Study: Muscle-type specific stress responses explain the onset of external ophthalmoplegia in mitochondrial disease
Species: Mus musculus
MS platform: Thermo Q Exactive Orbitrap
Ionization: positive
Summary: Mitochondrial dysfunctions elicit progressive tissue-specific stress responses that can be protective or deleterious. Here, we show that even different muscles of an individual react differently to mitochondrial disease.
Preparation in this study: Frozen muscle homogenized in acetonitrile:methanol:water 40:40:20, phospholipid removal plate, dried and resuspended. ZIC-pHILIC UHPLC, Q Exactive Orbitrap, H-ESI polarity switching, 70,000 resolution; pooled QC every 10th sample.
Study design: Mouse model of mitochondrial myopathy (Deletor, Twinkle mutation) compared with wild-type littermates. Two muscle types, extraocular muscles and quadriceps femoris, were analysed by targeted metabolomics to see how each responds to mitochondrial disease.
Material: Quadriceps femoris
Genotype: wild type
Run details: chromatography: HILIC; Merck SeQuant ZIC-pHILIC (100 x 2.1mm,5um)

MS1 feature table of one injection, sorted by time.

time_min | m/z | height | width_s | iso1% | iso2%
4.38 | 253.004 | 6.5e5 | 18 | 13 | -
4.38 | 156.999 | 2.3e5 | 12 | - | -
4.38 | 336.986 | 2.2e5 | 19 | - | -
4.40 | 234.077 | 1.7e6 | 55 | - | -
4.40 | 276.181 | 1.4e6 | 18 | 15 | -
4.40 | 191.029 | 8.1e5 | 16 | - | -
4.40 | 318.975 | 5.2e5 | 20 | - | -
4.40 | 402.958 | 2.5e5 | 16 | - | -
4.40 | 275.011 | 2.1e5 | 13 | - | -
4.40 | 359.069 | 1.9e5 | 12 | - | -
4.40 | 464.958 | 1.9e5 | 14 | - | -
4.40 | 216.067 | 1.3e5 | 46 | - | -
4.42 | 129.055 | 3.1e5 | 15 | - | -
4.42 | 136.062 | 2.8e5 | 6 | - | -
4.42 | 416.212 | 1.3e5 | 25 | - | -
4.44 | 86.096 | 1.3e6 | 25 | 6 | -
4.46 | 162.113 | 4.5e5 | 16 | 14 | -
4.46 | 260.149 | 2.2e5 | 13 | - | -
4.46 | 214.014 | 1.5e5 | 19 | - | -
4.48 | 145.142 | 1.1e6 | 5 | 6 | -
4.48 | 157.058 | 1.8e5 | 12 | - | -
4.50 | 295.140 | 6.7e5 | 20 | 16 | -
4.50 | 277.272 | 4.2e5 | 40 | - | -
4.54 | 182.048 | 1.9e5 | 25 | - | -
4.56 | 176.029 | 1.9e5 | 21 | - | -
4.56 | 274.165 | 1.6e5 | 19 | - | -
4.57 | 276.269 | 1.9e6 | 39 | - | -
4.57 | 132.066 | 6.3e5 | 22 | 7 | -
4.57 | 144.066 | 3.2e5 | 39 | - | -
4.57 | 259.173 | 2.1e5 | 20 | - | -
4.57 | 257.113 | 2.1e5 | 15 | - | -
4.57 | 325.089 | 1.9e5 | 14 | - | -
4.57 | 216.022 | 1.5e5 | 19 | - | -
4.59 | 255.145 | 8.7e5 | 28 | - | -
4.59 | 323.121 | 3.6e5 | 23 | 16 | -
4.59 | 156.954 | 2.2e5 | 12 | - | -
4.59 | 196.947 | 1.8e5 | 14 | - | -
4.63 | 82.053 | 2.1e6 | 14 | - | -
4.63 | 81.045 | 1.1e6 | 110 | 4 | -
4.63 | 61.040 | 6.6e5 | 160 | - | -
4.63 | 90.055 | 6.4e5 | 43 | - | -
4.63 | 99.055 | 4.7e5 | 11 | - | -
4.63 | 109.065 | 1.8e5 | 16 | - | -
4.65 | 144.982 | 9.4e5 | 40 | - | -
4.65 | 112.039 | 4.6e5 | 8 | - | -
4.65 | 139.073 | 4.4e5 | 13 | - | -
4.65 | 70.065 | 1.6e5 | 12 | - | -
4.67 | 258.170 | 1.5e6 | 22 | - | -
4.69 | 72.081 | 4.5e5 | 7 | - | -
4.69 | 207.113 | 3.5e5 | 14 | - | -
4.69 | 283.129 | 1.8e5 | 15 | - | -
4.69 | 310.176 | 1.6e5 | 37 | - | -
4.71 | 205.118 | 2.1e5 | 25 | - | -
4.71 | 210.087 | 1.4e5 | 12 | - | -
4.73 | 139.050 | 2.4e6 | 6 | 9 | -
4.73 | 317.100 | 2.4e5 | 14 | - | -
4.73 | 151.097 | 1.7e5 | 77 | - | -
4.73 | 62.983 | 1.5e5 | 4 | - | -
4.73 | 339.082 | 1.5e5 | 11 | - | -
4.73 | 149.023 | 1.3e5 | 69 | - | -
4.75 | 124.112 | 1.8e6 | 14 | 11 | -
4.75 | 149.092 | 3.1e5 | 12 | - | -
4.75 | 282.191 | 1.4e5 | 23 | - | -
4.77 | 182.102 | 9.7e5 | 19 | 7 | -
4.77 | 243.117 | 3.0e5 | 21 | - | -
4.77 | 258.108 | 2.9e5 | 13 | - | -
4.77 | 114.091 | 2.9e5 | 27 | - | -
4.79 | 171.076 | 2.4e6 | 33 | 9 | -
4.79 | 187.058 | 1.2e6 | 18 | 7 | -
4.79 | 173.129 | 5.1e5 | 16 | 16 | -
4.79 | 184.170 | 4.4e5 | 26 | - | -
4.79 | 343.242 | 4.3e5 | 26 | - | -
4.79 | 146.980 | 4.2e5 | 39 | - | -
4.79 | 178.053 | 3.7e5 | 18 | - | -
4.79 | 172.116 | 2.6e5 | 75 | - | -
4.79 | 173.092 | 1.7e5 | 19 | - | -
4.81 | 147.065 | 1.9e5 | 20 | - | -
4.81 | 494.156 | 1.6e5 | 19 | - | -
4.83 | 128.958 | 2.7e5 | 33 | - | -
4.83 | 70.065 | 2.7e5 | 9 | - | -
4.83 | 128.960 | 1.8e5 | 18 | - | -
4.83 | 376.211 | 1.4e5 | 21 | - | -
4.85 | 165.076 | 7.3e5 | 22 | 8 | -
4.85 | 139.042 | 4.5e5 | 13 | - | -
4.85 | 189.069 | 1.7e5 | 20 | - | -
4.85 | 136.056 | 1.3e5 | 8 | - | -
4.87 | 305.189 | 1.4e5 | 12 | - | -
4.89 | 126.066 | 5.8e5 | 15 | - | -
4.89 | 269.124 | 5.2e5 | 20 | 13 | -
4.91 | 342.239 | 1.9e6 | 32 | - | -
4.91 | 59.061 | 7.8e5 | 53 | - | -
4.91 | 137.059 | 3.8e5 | 12 | - | -
4.91 | 246.145 | 1.4e5 | 18 | - | -
4.93 | 137.068 | 2.1e5 | 8 | - | -
4.93 | 208.064 | 1.4e5 | 15 | - | -
4.95 | 96.044 | 3.6e5 | 13 | - | -
4.95 | 125.071 | 3.1e5 | 11 | - | -
4.95 | 115.087 | 2.9e5 | 9 | - | -
4.95 | 271.092 | 1.3e5 | 7 | - | -
4.96 | 136.048 | 2.7e6 | 5 | - | -
4.96 | 146.118 | 1.3e6 | 19 | - | -
4.96 | 70.065 | 3.3e5 | 8 | - | -
4.96 | 240.142 | 1.6e5 | 73 | - | -
4.96 | 281.295 | 1.5e5 | 20 | - | -
4.98 | 192.069 | 9.9e5 | 13 | - | -
4.98 | 163.133 | 2.7e5 | 88 | - | -
4.98 | 174.058 | 2.2e5 | 8 | - | -
4.98 | 214.051 | 2.0e5 | 12 | - | -
4.98 | 186.076 | 1.6e5 | 7 | - | -
5.00 | 85.028 | 2.1e5 | 10 | - | -
5.02 | 111.092 | 3.5e5 | 10 | - | -
5.02 | 217.107 | 2.0e5 | 6 | - | -
5.02 | 111.055 | 1.6e5 | 9 | - | -
5.04 | 114.098 | 7.8e5 | 6 | - | -
5.04 | 72.081 | 5.7e5 | 22 | - | -
5.04 | 114.196 | 2.9e5 | 20 | - | -
5.04 | 229.132 | 2.9e5 | 10 | - | -
5.04 | 75.100 | 2.6e5 | 9 | - | -
5.04 | 219.136 | 2.1e5 | 9 | - | -
5.04 | 211.997 | 2.0e5 | 20 | - | -
5.06 | 114.061 | 1.3e6 | 19 | - | -
5.06 | 472.175 | 3.4e5 | 28 | - | -
5.06 | 369.958 | 3.4e5 | 14 | - | -
5.08 | 114.073 | 9.9e5 | 20 | - | -
5.08 | 229.173 | 8.5e5 | 7 | - | -
5.08 | 59.073 | 4.7e5 | 10 | - | -
5.08 | 220.143 | 3.9e5 | 14 | - | -
5.08 | 59.072 | 2.6e5 | 20 | - | -
5.08 | 67.029 | 1.7e5 | 71 | - | -
5.10 | 242.012 | 2.5e6 | 15 | - | -
5.10 | 114.072 | 1.6e6 | 15 | - | -
5.10 | 303.987 | 7.6e5 | 16 | - | -
5.10 | 326.254 | 1.8e5 | 44 | - | -
5.12 | 144.175 | 2.5e6 | 17 | - | -
5.12 | 263.994 | 2.3e6 | 15 | - | -
5.12 | 86.071 | 1.7e6 | 16 | - | -
5.12 | 229.170 | 1.5e6 | 20 | - | -
5.12 | 293.071 | 1.2e6 | 10 | - | -
5.12 | 114.099 | 1.1e6 | 13 | - | -
5.12 | 198.022 | 1.0e6 | 14 | - | -
5.12 | 199.057 | 8.0e5 | 13 | - | -
5.12 | 409.977 | 3.1e5 | 14 | - | -
5.14 | 325.995 | 8.1e5 | 14 | - | -
5.14 | 229.191 | 4.6e5 | 17 | - | -
5.14 | 114.080 | 3.7e5 | 14 | - | -
5.14 | 377.053 | 3.5e5 | 9 | - | -
5.14 | 229.432 | 2.0e5 | 20 | - | -
5.16 | 347.976 | 5.4e5 | 14 | - | -
5.16 | 177.075 | 4.3e5 | 15 | - | -
5.16 | 58.064 | 2.7e5 | 19 | - | -
5.16 | 155.093 | 2.6e5 | 9 | - | -
5.16 | 125.083 | 2.4e5 | 12 | - | -
5.16 | 116.107 | 1.7e5 | 8 | - | -
5.16 | 57.033 | 1.4e5 | 16 | - | -
5.18 | 72.081 | 1.1e6 | 13 | - | -
5.18 | 142.086 | 6.7e5 | 24 | - | -
5.18 | 57.288 | 6.5e5 | 20 | - | -
5.18 | 355.071 | 5.7e5 | 10 | - | -
5.18 | 228.786 | 3.5e5 | 19 | - | -
5.18 | 55.018 | 2.7e5 | 16 | - | -
5.18 | 57.033 | 2.3e5 | 7 | - | -
5.18 | 352.198 | 2.0e5 | 24 | - | -
5.18 | 228.877 | 2.0e5 | 7 | - | -
5.18 | 91.687 | 1.6e5 | 14 | - | -
5.20 | 251.137 | 1.1e6 | 19 | - | -
5.20 | 56.050 | 3.3e5 | 73 | - | -
5.20 | 143.082 | 3.1e5 | 17 | - | -
5.20 | 55.017 | 1.9e5 | 16 | - | -
5.22 | 229.139 | 1.4e6 | 16 | - | -
5.22 | 114.060 | 1.0e6 | 12 | - | -
5.22 | 229.136 | 9.9e5 | 14 | - | -
5.22 | 360.195 | 9.6e5 | 40 | - | -
5.22 | 114.034 | 9.2e5 | 9 | - | -
5.22 | 58.065 | 6.1e5 | 17 | - | -
5.22 | 70.064 | 2.9e5 | 17 | - | -
5.22 | 145.178 | 2.2e5 | 16 | - | -
5.22 | 214.253 | 2.1e5 | 10 | - | -
5.24 | 70.065 | 1.1e6 | 17 | - | -
5.24 | 137.046 | 7.2e5 | 21 | - | -
5.24 | 229.059 | 5.9e5 | 19 | - | -
5.24 | 229.177 | 5.2e5 | 8 | - | -
5.24 | 116.067 | 3.1e5 | 21 | - | -
5.24 | 130.958 | 2.6e5 | 10 | - | -
5.26 | 323.109 | 4.8e5 | 10 | - | -
5.26 | 318.191 | 4.0e5 | 23 | - | -
5.26 | 318.900 | 3.4e5 | 10 | - | -
5.26 | 291.129 | 2.8e5 | 21 | - | -
5.27 | 345.091 | 4.6e5 | 10 | - | -
5.27 | 206.040 | 3.3e5 | 24 | - | -
5.27 | 60.081 | 2.3e5 | 9 | - | -
5.31 | 166.073 | 8.6e5 | 10 | - | -
5.31 | 276.181 | 5.5e5 | 13 | - | -
5.31 | 193.143 | 4.4e5 | 130 | - | -
5.31 | 217.107 | 2.0e5 | 13 | - | -
5.31 | 300.157 | 1.9e5 | 15 | - | -
5.31 | 90.091 | 1.7e5 | 9 | - | -
5.31 | 148.097 | 1.4e5 | 10 | - | -
5.33 | 421.978 | 3.0e5 | 16 | - | -
5.33 | 256.059 | 1.4e5 | 9 | - | -
5.35 | 399.997 | 4.9e5 | 17 | - | -
5.35 | 325.154 | 3.2e5 | 23 | - | -
5.35 | 146.980 | 2.5e5 | 17 | - | -
5.37 | 130.086 | 2.6e6 | 13 | 7 | -
5.37 | 316.014 | 1.6e6 | 21 | 15 | -
5.37 | 166.078 | 1.0e6 | 15 | - | -
5.37 | 141.066 | 7.3e5 | 40 | - | -
5.37 | 144.982 | 6.0e5 | 44 | - | -
5.37 | 86.060 | 5.1e5 | 17 | - | -
5.37 | 269.124 | 4.0e5 | 16 | - | -
5.37 | 119.090 | 2.5e5 | 15 | - | -
5.37 | 132.077 | 2.4e5 | 10 | - | -
5.37 | 132.066 | 1.6e5 | 17 | - | -
5.37 | 234.133 | 1.6e5 | 19 | - | -
5.37 | 95.024 | 1.5e5 | 36 | - | -
5.37 | 181.053 | 1.5e5 | 9 | - | -
5.37 | 163.112 | 1.4e5 | 6 | - | -
5.39 | 190.107 | 7.3e5 | 35 | - | -
5.39 | 378.015 | 4.1e5 | 17 | - | -
5.39 | 242.007 | 4.0e5 | 19 | - | -
5.39 | 166.100 | 2.7e5 | 16 | - | -
5.41 | 162.076 | 8.7e5 | 22 | - | -
5.41 | 481.093 | 3.2e5 | 14 | - | -
5.41 | 166.145 | 3.0e5 | 9 | - | -
5.41 | 144.066 | 2.8e5 | 23 | - | -
5.41 | 188.165 | 2.3e5 | 19 | - | -
5.41 | 198.043 | 1.5e5 | 17 | - | -
5.43 | 166.093 | 1.7e6 | 15 | - | -
5.43 | 189.073 | 1.6e6 | 14 | 10 | -
5.43 | 194.085 | 1.5e6 | 22 | 11 | -
5.43 | 166.095 | 1.3e6 | 7 | - | -
5.43 | 166.097 | 8.8e5 | 7 | - | -
5.43 | 59.061 | 7.2e5 | 17 | - | -
5.43 | 190.086 | 6.3e5 | 19 | - | -
5.43 | 166.143 | 4.7e5 | 19 | - | -
5.43 | 166.076 | 4.4e5 | 14 | - | -
5.43 | 93.070 | 4.1e5 | 12 | - | -
5.43 | 91.054 | 3.2e5 | 7 | - | -
5.43 | 120.075 | 2.8e5 | 5 | - | -
5.43 | 404.218 | 2.8e5 | 13 | - | -
5.43 | 251.077 | 2.6e5 | 12 | - | -
5.43 | 226.082 | 2.3e5 | 12 | - | -
5.43 | 166.108 | 2.3e5 | 10 | - | -
5.43 | 166.031 | 2.3e5 | 17 | - | -
5.43 | 184.118 | 2.3e5 | 9 | - | -
5.43 | 377.174 | 2.2e5 | 10 | - | -
5.43 | 222.149 | 1.8e5 | 14 | - | -
5.43 | 227.029 | 1.6e5 | 21 | - | -
5.45 | 397.111 | 1.4e6 | 14 | 29 | -
5.45 | 103.054 | 1.3e6 | 17 | 14 | -
5.45 | 356.007 | 6.1e5 | 20 | - | -
5.45 | 229.060 | 1.9e5 | 19 | - | -
5.47 | 149.060 | 1.0e6 | 14 | - | -
5.47 | 437.103 | 3.3e5 | 15 | - | -
5.47 | 172.116 | 3.1e5 | 34 | - | -
5.47 | 188.068 | 2.5e5 | 13 | - | -
5.47 | 332.170 | 2.5e5 | 6 | - | -
5.47 | 165.859 | 1.5e5 | 15 | - | -
5.47 | 400.244 | 1.4e5 | 23 | - | -
5.49 | 137.081 | 2.7e6 | 5 | - | -
5.49 | 239.139 | 1.1e6 | 44 | - | -
5.49 | 131.049 | 8.8e5 | 17 | - | -
5.49 | 118.065 | 8.7e5 | 16 | - | -
5.49 | 167.084 | 8.5e5 | 17 | - | -
5.49 | 144.081 | 4.7e5 | 19 | - | -
5.49 | 286.140 | 3.6e5 | 22 | - | -
5.49 | 235.080 | 2.6e5 | 19 | - | -
5.49 | 77.038 | 2.6e5 | 16 | - | -
5.49 | 266.017 | 1.9e5 | 16 | - | -
5.49 | 229.133 | 1.5e5 | 16 | - | -
5.49 | 246.145 | 1.4e5 | 19 | - | -
5.51 | 214.091 | 6.3e5 | 33 | - | -
5.51 | 207.113 | 4.9e5 | 16 | - | -
5.51 | 246.134 | 2.7e5 | 17 | - | -
5.51 | 258.145 | 2.3e5 | 10 | - | -
5.51 | 226.024 | 1.9e5 | 10 | - | -
5.51 | 183.102 | 1.6e5 | 19 | - | -
5.51 | 166.313 | 1.6e5 | 16 | - | -
5.51 | 306.264 | 1.4e5 | 16 | - | -
5.51 | 400.177 | 1.3e5 | 9 | - | -
5.53 | 454.120 | 1.2e6 | 13 | 30 | -
5.53 | 227.139 | 7.7e5 | 45 | - | -
5.53 | 476.102 | 7.6e5 | 12 | 17 | -
5.53 | 252.125 | 4.6e5 | 21 | - | -
5.53 | 261.121 | 3.5e5 | 28 | - | -
5.53 | 120.076 | 2.8e5 | 14 | - | -
5.53 | 107.049 | 2.6e5 | 16 | - | -
5.53 | 329.005 | 2.6e5 | 24 | - | -
5.53 | 478.146 | 2.5e5 | 13 | - | -
5.53 | 65.019 | 2.4e5 | 25 | - | -
5.53 | 381.085 | 2.2e5 | 14 | - | -
5.53 | 243.080 | 1.5e5 | 9 | - | -
5.53 | 166.064 | 1.5e5 | 17 | - | -
5.53 | 253.118 | 1.5e5 | 17 | - | -
5.55 | 166.092 | 1.1e6 | 15 | - | -
5.55 | 229.145 | 6.1e5 | 19 | - | -
5.55 | 446.219 | 5.9e5 | 13 | 23 | -
5.55 | 245.077 | 4.2e5 | 14 | - | -
5.55 | 166.075 | 3.6e5 | 8 | - | -
5.55 | 113.035 | 3.4e5 | 13 | - | -
5.55 | 126.066 | 2.1e5 | 9 | - | -
5.55 | 302.160 | 2.1e5 | 9 | - | -
5.55 | 298.097 | 1.9e5 | 20 | - | -
5.55 | 188.128 | 1.8e5 | 21 | - | -
5.55 | 251.129 | 1.6e5 | 14 | - | -
5.55 | 301.139 | 1.5e5 | 23 | - | -
5.55 | 267.059 | 1.4e5 | 14 | - | -
5.55 | 166.108 | 1.4e5 | 8 | - | -
5.55 | 186.093 | 1.3e5 | 9 | - | -
5.57 | 104.071 | 2.6e6 | 20 | 7 | -
5.57 | 373.023 | 5.3e5 | 17 | - | -
5.57 | 395.005 | 3.3e5 | 17 | - | -
5.57 | 329.033 | 3.1e5 | 14 | - | -
5.57 | 457.005 | 2.8e5 | 18 | - | -
5.57 | 445.222 | 1.7e5 | 8 | - | -
5.57 | 560.084 | 1.5e5 | 16 | - | -
5.57 | 555.092 | 1.4e5 | 7 | - | -
5.58 | 82.053 | 2.6e6 | 43 | - | -
5.58 | 154.107 | 1.6e6 | 14 | 6 | -
5.58 | 311.023 | 1.5e6 | 17 | 11 | -
5.58 | 61.040 | 6.4e5 | 38 | - | -
5.58 | 90.055 | 5.4e5 | 58 | - | -
5.58 | 136.022 | 4.6e5 | 71 | - | -
5.58 | 160.097 | 4.4e5 | 18 | - | -
5.58 | 229.139 | 2.4e5 | 6 | - | -
5.58 | 236.073 | 1.9e5 | 17 | - | -
5.58 | 157.097 | 1.7e5 | 23 | - | -
5.58 | 180.102 | 1.4e5 | 15 | - | -
5.58 | 181.045 | 1.3e5 | 14 | - | -
5.60 | 119.070 | 2.5e6 | 12 | - | -
5.60 | 101.060 | 1.2e6 | 12 | - | -
5.60 | 281.140 | 1.0e6 | 16 | - | -
5.60 | 71.049 | 9.0e5 | 13 | - | -
5.60 | 351.041 | 3.8e5 | 11 | - | -
5.60 | 276.126 | 3.1e5 | 37 | - | -
5.60 | 321.192 | 2.5e5 | 29 | - | -
5.60 | 263.130 | 1.5e5 | 14 | - | -
5.62 | 303.122 | 1.9e6 | 13 | 13 | -
5.62 | 298.167 | 6.9e5 | 14 | - | -
5.62 | 302.126 | 5.2e5 | 13 | - | -
5.62 | 216.067 | 2.6e5 | 22 | - | -
5.62 | 250.050 | 2.5e5 | 16 | - | -
5.62 | 280.144 | 2.5e5 | 15 | - | -
5.62 | 253.144 | 1.6e5 | 13 | - | -
5.62 | 200.089 | 1.4e5 | 13 | - | -
5.62 | 291.056 | 1.3e5 | 9 | - | -
5.64 | 139.098 | 2.1e5 | 27 | - | -
5.64 | 89.060 | 1.6e5 | 18 | - | -
5.66 | 297.170 | 1.7e5 | 15 | - | -
5.66 | 295.136 | 1.4e5 | 14 | - | -
5.68 | 259.096 | 6.2e5 | 13 | - | -
5.68 | 193.134 | 1.6e5 | 29 | - | -
5.68 | 282.143 | 1.4e5 | 13 | - | -
5.70 | 237.114 | 3.0e5 | 16 | - | -
5.70 | 253.227 | 1.7e5 | 22 | - | -
5.72 | 144.102 | 2.6e6 | 6 | - | -
5.72 | 254.141 | 6.5e5 | 18 | - | -
5.74 | 104.071 | 2.1e6 | 22 | - | -
5.74 | 59.061 | 9.2e5 | 23 | - | -
5.74 | 187.058 | 6.2e5 | 13 | - | -
5.74 | 165.076 | 4.9e5 | 12 | - | -
5.74 | 180.033 | 4.2e5 | 33 | - | -
5.74 | 72.081 | 3.9e5 | 12 | - | -
5.74 | 200.128 | 3.0e5 | 50 | - | -
5.74 | 98.096 | 2.1e5 | 13 | - | -
5.74 | 286.077 | 1.7e5 | 21 | - | -
5.74 | 178.086 | 1.4e5 | 15 | - | -
5.74 | 210.114 | 1.4e5 | 12 | - | -
5.74 | 163.112 | 1.3e5 | 14 | - | -
5.74 | 212.033 | 1.3e5 | 15 | - | -
5.76 | 229.139 | 2.8e5 | 11 | - | -
5.76 | 74.060 | 2.4e5 | 49 | - | -
5.78 | 222.113 | 4.3e5 | 138 | - | -
5.78 | 262.179 | 1.7e5 | 11 | - | -
5.80 | 310.176 | 2.4e5 | 38 | - | -
5.80 | 250.892 | 2.0e5 | 15 | - | -
5.80 | 191.085 | 1.8e5 | 15 | - | -
5.80 | 198.124 | 1.6e5 | 27 | - | -
5.82 | 151.097 | 2.0e5 | 54 | - | -
5.84 | 274.910 | 7.5e5 | 19 | - | -
5.84 | 229.247 | 1.7e5 | 37 | - | -
5.86 | 318.900 | 3.3e5 | 16 | - | -
5.86 | 264.096 | 2.8e5 | 35 | - | -
5.86 | 243.111 | 2.1e5 | 21 | - | -
5.86 | 146.926 | 1.3e5 | 8 | - | -
5.88 | 384.295 | 2.5e5 | 27 | - | -
5.88 | 331.209 | 1.8e5 | 37 | - | -
5.88 | 380.900 | 1.7e5 | 16 | - | -
5.88 | 215.125 | 1.4e5 | 11 | - | -
5.90 | 88.076 | 7.3e5 | 19 | - | -
5.90 | 156.985 | 2.9e5 | 42 | - | -
5.92 | 137.039 | 1.3e6 | 10 | - | -
5.92 | 137.002 | 3.9e5 | 7 | - | -
5.92 | 187.108 | 2.0e5 | 35 | - | -
5.92 | 201.052 | 2.0e5 | 26 | - | -
5.92 | 198.185 | 1.9e5 | 41 | - | -
5.94 | 137.050 | 2.2e6 | 10 | - | -
5.94 | 137.037 | 1.0e6 | 10 | - | -
5.94 | 204.110 | 4.7e5 | 7 | - | -
5.94 | 250.105 | 3.7e5 | 14 | - | -
5.94 | 184.920 | 3.2e5 | 27 | - | -
